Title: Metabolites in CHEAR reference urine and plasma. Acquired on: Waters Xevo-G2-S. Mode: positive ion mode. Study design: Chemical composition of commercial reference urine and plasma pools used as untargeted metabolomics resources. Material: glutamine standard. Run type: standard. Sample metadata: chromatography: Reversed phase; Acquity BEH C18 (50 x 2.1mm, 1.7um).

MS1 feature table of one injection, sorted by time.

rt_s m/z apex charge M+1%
74 523.036 2.6e2 - -
74 601.023 2.4e2 - -
75 523.120 9.7e2 - -
75 254.070 6.1e2 - -
75 291.027 4.7e2 - -
75 503.070 3.9e2 - -
75 614.061 2.8e2 - -
75 618.037 2.5e2 - -
76 279.039 1.2e3 - -
76 525.095 1.1e3 - -
76 296.038 8.3e2 - -
76 167.020 6.1e2 - -
76 148.980 3.6e2 - -
76 279.551 2.8e2 - -
77 443.139 1.0e3 - -
77 143.996 7.9e2 - -
77 585.065 4.3e2 - -
77 595.053 4.3e2 - -
77 90.526 3.7e2 - -
77 547.089 3.5e2 - -
77 1113.490 3.3e2 - -
78 1133.584 4.5e2 - -
78 545.078 4.0e2 - -
79 521.075 1.1e3 - -
79 1001.214 7.9e2 - -
79 405.127 7.3e2 - -
79 419.138 4.4e2 - -
80 275.053 1.2e3 - -
80 350.987 9.6e2 - -
80 279.079 7.7e2 - -
80 118.086 7.3e2 - -
80 579.230 7.0e2 - -
80 419.125 5.8e2 - -
80 269.997 5.1e2 - -
80 474.062 5.0e2 - -
80 521.098 4.6e2 - -
80 168.089 3.9e2 - -
80 167.075 3.4e2 - -
81 1112.599 1.4e3 1 28
81 504.108 1.1e3 - -
81 1111.485 1.0e3 - -
81 780.152 1.0e3 - -
81 1134.523 8.8e2 - -
81 774.189 7.8e2 - -
81 271.054 7.4e2 - -
81 395.572 7.0e2 - -
81 487.097 6.4e2 - -
81 312.012 5.4e2 - -
81 556.126 4.1e2 - -
82 1112.507 1.5e3 1 71
82 404.054 8.9e2 - -
82 525.108 7.1e2 - -
82 279.108 6.4e2 - -
82 575.055 6.0e2 - -
82 522.106 5.4e2 - -
82 780.125 5.2e2 - -
82 376.094 3.9e2 - -
82 776.134 3.8e2 - -
82 575.750 2.5e2 - -
83 879.203 1.4e3 - -
83 765.704 1.2e3 - -
83 753.138 9.3e2 - -
83 878.741 8.5e2 - -
83 782.146 6.7e2 - -
83 255.005 6.2e2 - -
83 907.675 5.7e2 - -
83 907.197 4.3e2 - -
84 253.029 1.0e3 - -
84 505.114 9.1e2 - -
84 754.030 7.3e2 - -
84 1133.542 7.1e2 - -
84 1133.503 6.4e2 - -
84 890.699 5.8e2 2 128
84 156.073 5.0e2 - -
84 628.605 4.5e2 - -
84 291.035 4.0e2 - -
84 879.165 3.8e2 - -
84 1013.232 3.5e2 - -
85 251.989 1.5e3 - -
85 753.700 1.4e3 - -
85 251.979 1.3e3 - -
85 754.066 1.2e3 - -
85 1007.198 1.2e3 - -
85 1173.685 1.1e3 1 57
85 1131.812 1.0e3 - -
85 255.060 9.6e2 - -
85 156.083 8.3e2 - -
85 1172.667 8.3e2 - -
85 1004.291 7.5e2 - -
85 1008.220 6.5e2 - -
85 1007.742 5.7e2 - -
85 1013.263 5.7e2 - -
85 640.645 5.6e2 - -
85 1172.284 5.1e2 3 269
85 1005.902 4.8e2 - -
85 792.147 4.3e2 - -
85 879.629 4.1e2 - -
85 514.121 3.1e2 - -
85 1005.965 2.7e2 - -
86 1172.601 1.4e3 - -
86 1004.755 1.1e3 - -
86 1174.259 8.9e2 - -
86 756.112 7.4e2 - -
86 1172.898 6.6e2 - -
86 1089.884 6.3e2 - -
86 1090.323 5.3e2 - -
86 753.977 4.8e2 - -
86 1129.770 4.5e2 - -
86 1088.995 4.4e2 3 129
86 1088.276 3.9e2 3 130
86 541.077 3.3e2 - -
87 1089.265 1.5e3 - -
87 145.065 1.3e3 - -
87 879.229 1.3e3 - -
87 1090.297 1.3e3 - -
87 1174.624 1.2e3 - -
87 629.627 9.2e2 - -
87 765.171 9.1e2 - -
87 776.160 8.8e2 - -
87 1132.332 7.7e2 1 32
87 503.072 6.9e2 - -
87 1090.944 5.0e2 - -
87 585.047 4.9e2 - -
87 1006.583 4.6e2 - -
87 1132.219 4.5e2 - -
87 1004.186 4.2e2 - -
87 755.044 3.0e2 - -
87 890.746 2.9e2 - -
88 629.196 1.3e3 - -
88 756.710 1.3e3 - -
88 1132.268 9.6e2 - -
88 880.167 8.5e2 - -
88 1089.983 7.2e2 - -
88 881.757 6.0e2 - -
88 891.730 5.7e2 - -
88 1006.692 5.7e2 - -
88 1090.658 5.1e2 - -
88 559.282 4.9e2 - -
88 254.007 4.4e2 - -
88 547.093 3.0e2 - -
89 1005.695 1.1e3 2 145
89 1174.333 8.1e2 - -
89 765.194 8.1e2 - -
89 296.032 7.9e2 - -
89 1007.780 7.1e2 2 113
89 251.947 6.3e2 - -
89 879.193 6.3e2 - -
89 1174.019 5.6e2 - -
89 1088.891 5.4e2 - -
89 753.640 4.2e2 - -
89 197.105 3.9e2 - -
89 141.059 3.7e2 - -
89 59.010 3.2e2 - -
89 1131.702 3.2e2 - -
89 1058.195 2.8e2 - -
89 130.068 2.4e2 - -
90 1132.801 8.5e2 - -
90 1131.235 8.1e2 1 67
90 1004.275 6.9e2 - -
90 171.103 6.6e2 - -
90 598.077 6.1e2 - -
90 1180.313 5.0e2 - -
90 1004.716 4.8e2 - -
90 1172.319 4.8e2 - -
90 59.176 4.4e2 - -
90 292.023 3.8e2 - -
90 59.163 3.7e2 - -
90 522.610 3.1e2 - -
91 1172.934 1.5e3 - -
91 1004.251 1.4e3 - -
91 252.106 1.3e3 - -
91 880.667 7.7e2 - -
91 144.083 5.9e2 - -
91 1130.281 5.4e2 - -
91 153.059 5.4e2 - -
91 238.008 5.1e2 - -
91 172.115 4.6e2 - -
92 755.645 1.3e3 - -
92 1173.897 6.9e2 - -
92 1180.643 4.2e2 - -
92 146.066 3.7e2 - -
92 59.071 2.9e2 - -
93 1131.807 1.0e3 - -
93 1089.659 9.7e2 - -
93 1088.960 9.4e2 - -
93 253.014 8.8e2 - -
93 1090.616 8.6e2 - -
93 126.046 8.0e2 - -
93 880.276 7.7e2 - -
93 758.199 6.4e2 - -
93 752.199 5.1e2 - -
93 252.129 4.7e2 - -
93 1129.808 4.6e2 - -
93 1006.611 4.3e2 3 97
93 891.682 3.5e2 - -
93 630.678 3.4e2 - -
93 1005.552 3.2e2 - -
95 630.155 1.4e3 - -
95 881.201 1.0e3 2 55
95 756.698 1.0e3 - -
95 255.082 7.0e2 - -
95 1089.904 6.2e2 - -
95 878.758 5.1e2 - -
95 1174.595 4.6e2 - -
95 766.711 3.6e2 - -
96 578.219 1.2e3 - -
96 1173.000 1.2e3 - -
96 1090.272 1.1e3 - -
96 754.077 1.1e3 - -
96 879.671 1.0e3 - -
96 878.724 6.3e2 - -
96 1180.609 6.3e2 - -
96 881.175 5.8e2 - -
96 1173.235 5.4e2 - -
96 514.134 5.1e2 - -
96 754.295 4.6e2 - -
96 1016.750 4.4e2 - -
97 766.184 1.5e3 - -
97 128.063 1.3e3 - -
97 1173.264 1.1e3 - -
97 556.163 1.1e3 - -
97 774.172 9.1e2 - -
97 236.973 7.7e2 - -
97 781.189 7.2e2 - -
97 754.008 4.6e2 - -
97 598.098 4.2e2 - -
98 1089.624 1.2e3 - -
98 1130.821 1.1e3 - -
98 1172.643 9.6e2 3 106
98 1111.613 9.4e2 - -
98 906.163 9.0e2 - -
98 1007.310 8.5e2 - -
98 758.187 7.1e2 - -
98 881.266 5.9e2 - -
98 1191.947 5.2e2 - -
98 639.684 5.1e2 - -
98 127.052 4.1e2 - -
98 140.049 2.6e2 - -
99 579.267 1.5e3 - -
99 1005.806 1.4e3 1 67
99 639.645 1.4e3 - -
99 504.111 1.2e3 - -
99 557.216 1.1e3 - -
99 1174.322 7.2e2 - -
99 907.224 7.0e2 - -
99 765.718 6.8e2 - -
99 1004.223 5.8e2 - -
99 1005.163 4.7e2 - -
99 892.722 4.3e2 - -
99 1190.958 3.9e2 - -
99 156.070 3.8e2 - -
99 641.148 3.7e2 - -
100 502.110 1.5e3 - -
100 648.136 1.3e3 - -
100 1113.526 1.0e3 - -
100 756.675 8.4e2 - -
100 1059.183 8.1e2 - -
100 899.199 7.5e2 - -
100 274.020 7.1e2 - -
100 765.138 6.4e2 - -
100 906.634 5.2e2 2 94
100 1016.242 4.7e2 - -
100 1096.287 4.5e2 - -
100 327.979 4.1e2 - -
100 1013.570 3.9e2 - -
100 1017.222 3.6e2 - -
100 600.081 2.9e2 - -
101 1089.644 1.1e3 - -
101 807.092 1.1e3 - -
101 290.006 9.3e2 - -
101 655.637 7.7e2 1 48
101 271.025 5.8e2 - -
101 792.131 5.8e2 - -
101 890.680 5.8e2 - -
101 899.184 5.5e2 - -
101 236.969 5.3e2 - -
101 556.144 4.5e2 - -
101 1013.244 4.3e2 - -
102 766.170 1.4e3 - -
102 757.220 1.1e3 - -
102 1131.787 1.0e3 - -
102 251.034 6.9e2 - -
102 523.098 6.4e2 - -
102 575.053 5.5e2 - -
102 1107.578 5.2e2 - -
102 585.057 4.9e2 - -
102 1191.267 4.3e2 - -
102 1181.277 4.1e2 - -
102 1023.892 3.7e2 3 137
103 501.139 1.5e3 - -
103 906.674 1.3e3 2 116
103 655.112 1.3e3 - -
103 253.031 1.2e3 - -
103 890.725 1.2e3 - -
103 755.103 1.0e3 - -
103 1017.259 8.8e2 - -
103 781.132 8.5e2 2 148
103 312.005 8.1e2 - -
103 891.254 6.3e2 - -
103 1032.703 5.5e2 - -
103 639.622 5.3e2 - -
103 126.049 5.3e2 - -
103 1190.910 5.2e2 - -
103 559.087 5.1e2 - -
103 784.151 5.1e2 - -
103 1060.176 4.9e2 - -
103 899.232 4.8e2 - -
103 907.647 4.7e2 - -
103 1027.257 4.3e2 - -
103 1108.254 3.3e2 - -
104 765.700 1.3e3 2 83
104 1173.285 1.2e3 - -
104 906.700 1.2e3 - -
104 890.709 1.1e3 2 86
104 582.100 1.1e3 - -
104 906.219 1.0e3 - -
104 807.106 8.5e2 - -
104 808.113 7.9e2 - -
104 251.950 6.0e2 - -
104 655.143 5.7e2 - -
104 252.115 5.4e2 - -
104 766.221 5.3e2 - -
104 1043.230 5.3e2 - -
104 780.137 4.9e2 - -
104 782.671 4.8e2 - -
104 780.614 4.5e2 - -
104 1141.761 3.2e2 - -
105 776.202 1.4e3 - -
105 773.167 1.1e3 - -
105 1058.149 9.2e2 - -
105 640.667 8.8e2 - -
105 557.207 8.0e2 - -
105 780.671 7.9e2 2 129
105 559.285 7.0e2 - -
105 774.160 7.0e2 - -
105 899.689 6.1e2 2 85
105 236.984 6.1e2 - -
105 522.594 5.9e2 - -
105 599.067 5.0e2 - -
105 1023.249 4.9e2 - -
105 153.060 4.2e2 - -
105 1025.244 3.9e2 - -
106 1112.609 9.6e2 - -
106 579.278 9.3e2 - -
106 648.159 7.7e2 - -
106 807.139 6.9e2 - -
106 776.673 6.8e2 - -
106 541.079 5.1e2 - -
106 1043.180 5.1e2 - -
106 514.114 3.8e2 - -
107 781.657 1.2e3 2 142
107 1133.524 1.1e3 - -
107 556.177 1.1e3 - -
107 907.700 1.0e3 - -
107 487.135 1.0e3 - -
107 766.676 9.6e2 - -
107 648.635 9.3e2 - -
107 278.534 9.0e2 - -
107 776.214 8.5e2 - -
107 404.055 8.5e2 - -
107 792.118 7.7e2 - -
107 892.213 7.5e2 - -
107 514.123 7.4e2 - -
107 1058.181 6.7e2 - -
107 807.060 5.6e2 - -
107 1058.116 5.2e2 - -
107 829.083 4.8e2 - -
107 585.043 4.4e2 - -
107 139.076 4.0e2 - -
107 773.685 3.9e2 - -
107 787.152 3.7e2 - -
107 917.689 3.7e2 - -
107 504.101 3.5e2 - -
107 1042.203 3.3e2 - -
107 793.653 2.8e2 - -
108 525.112 1.3e3 - -
108 777.193 1.2e3 - -
108 655.624 1.1e3 - -
108 738.216 9.7e2 - -
108 639.673 8.8e2 2 56
108 598.088 8.7e2 - -
108 1059.164 8.6e2 - -
108 780.644 8.5e2 - -
108 575.061 8.2e2 - -
108 194.527 6.7e2 - -
108 891.191 6.4e2 - -
108 792.637 5.3e2 - -
108 128.056 5.0e2 - -
108 765.642 4.9e2 - -
108 775.166 4.9e2 - -
108 559.101 4.3e2 - -
108 667.099 4.2e2 - -
109 597.065 1.5e3 - -
109 259.034 1.4e3 - -
109 1113.547 1.4e3 - -
109 522.105 1.3e3 - -
109 574.042 1.2e3 - -
109 168.084 1.2e3 - -
109 792.136 1.1e3 1 74
109 1112.488 1.1e3 - -
